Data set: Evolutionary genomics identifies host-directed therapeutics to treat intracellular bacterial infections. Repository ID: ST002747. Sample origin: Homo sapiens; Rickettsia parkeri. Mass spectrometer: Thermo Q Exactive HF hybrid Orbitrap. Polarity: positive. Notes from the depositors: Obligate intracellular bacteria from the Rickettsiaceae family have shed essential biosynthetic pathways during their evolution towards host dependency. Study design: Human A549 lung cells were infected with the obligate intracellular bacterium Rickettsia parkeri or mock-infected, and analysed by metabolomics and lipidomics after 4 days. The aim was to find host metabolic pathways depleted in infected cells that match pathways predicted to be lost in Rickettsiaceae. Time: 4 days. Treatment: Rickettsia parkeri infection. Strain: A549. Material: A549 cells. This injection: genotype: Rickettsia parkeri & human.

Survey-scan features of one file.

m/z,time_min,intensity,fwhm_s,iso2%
204.0978,1.41,2.9e5,7,-
285.8933,1.41,1.5e6,7,-
142.9589,1.41,6.2e5,3,-
398.3261,1.41,4.1e5,2,-
397.7935,1.41,4.0e5,9,-
503.7535,1.41,3.7e5,4,-
78.0341,1.41,3.4e5,2,-
304.9163,1.41,3.1e5,3,-
404.8275,1.41,2.8e5,4,-
82.2278,1.41,2.6e5,4,-
216.0918,1.41,2.3e5,6,-
83.0604,1.42,2.3e6,10,-
80.0495,1.42,2.0e6,3,-
289.8888,1.42,1.9e6,9,-
327.9180,1.42,1.6e6,4,-
264.0065,1.42,1.3e6,2,-
505.7488,1.42,1.3e6,4,-
407.8243,1.42,1.3e6,6,-
119.0604,1.42,1.3e6,2,-
138.0913,1.42,1.1e6,2,-
286.8915,1.42,1.1e6,5,-
133.0970,1.42,9.2e5,2,-
88.1121,1.42,8.7e5,14,-
96.0443,1.42,8.1e5,2,-
123.4398,1.42,7.5e5,2,-
122.6719,1.42,7.3e5,2,-
266.0070,1.42,7.2e5,2,-
291.8843,1.42,6.8e5,13,-
336.8025,1.42,6.7e5,7,-
409.8203,1.42,6.5e5,4,-
507.7495,1.42,5.4e5,4,-
100.1120,1.42,5.4e5,13,-
164.0817,1.42,5.1e5,2,-
300.9202,1.42,4.3e5,9,-
356.3522,1.42,3.8e5,3,-
80.0206,1.42,3.7e5,3,-
377.8291,1.42,3.5e5,4,-
77.0389,1.42,3.3e5,4,-
302.3051,1.42,3.3e5,2,-
334.9101,1.42,3.1e5,7,-
182.1902,1.42,3.0e5,3,-
114.0662,1.42,2.9e5,4,-
623.6838,1.42,2.5e5,3,-
219.9724,1.43,2.5e6,2,-
405.8240,1.43,1.3e6,5,-
118.0861,1.43,1.2e6,2,-
157.0352,1.43,9.3e5,2,-
400.8450,1.43,6.9e5,4,-
389.2026,1.43,6.3e5,3,-
395.7951,1.43,6.2e5,8,-
114.1277,1.43,5.4e5,7,-
111.5219,1.43,5.0e5,4,-
191.1542,1.43,4.9e5,7,-
319.8882,1.43,4.1e5,3,-
287.8793,1.43,3.7e5,5,-
322.8829,1.43,3.6e5,7,-
495.7198,1.43,3.4e5,3,-
182.9394,1.43,2.9e5,5,-
403.8284,1.43,2.9e5,4,-
224.2007,1.43,2.8e5,5,-
227.1751,1.43,1.3e6,5,-
157.1699,1.43,9.4e5,4,-
119.0685,1.43,5.1e5,34,-
302.9208,1.43,4.8e5,4,-
338.3415,1.43,3.4e5,4,-
201.9909,1.43,2.9e5,4,-
400.8217,1.43,2.8e5,4,-
143.9624,1.43,2.6e5,3,-
182.9701,1.43,2.4e5,5,-
331.0018,1.43,2.4e5,3,-
75.0998,1.44,3.3e5,6,-
286.3102,1.45,2.4e5,3,-
141.0657,1.46,3.0e5,6,-
200.9721,1.46,2.2e5,2,-
106.0321,1.47,2.3e6,3,-
274.2738,1.47,1.1e6,5,-
219.1742,1.47,3.9e5,7,-
176.9527,1.47,2.5e5,4,-
198.1768,1.47,3.1e5,7,-
295.8704,1.47,2.5e5,3,-
354.9318,1.48,6.6e5,31,-
113.1154,1.48,5.1e5,19,-
184.9890,1.48,3.7e5,3,-
355.8759,1.49,4.0e5,7,-
230.2475,1.49,2.7e5,3,-
182.9949,1.50,6.9e5,11,-
308.8576,1.50,5.7e5,13,-
138.9921,1.50,4.8e5,5,-
235.1801,1.50,4.0e5,4,-
251.1851,1.50,2.8e5,3,-
130.5770,1.51,1.0e6,2,-
182.9619,1.51,4.6e5,5,-
209.9458,1.51,4.4e5,7,-
295.2871,1.51,1.5e6,3,-
320.8842,1.51,1.2e6,16,-
217.0886,1.51,4.9e5,6,-
325.3211,1.51,4.6e5,6,-
316.8910,1.51,4.0e5,14,-
354.7685,1.51,3.1e5,9,-
343.2408,1.51,2.9e5,3,-
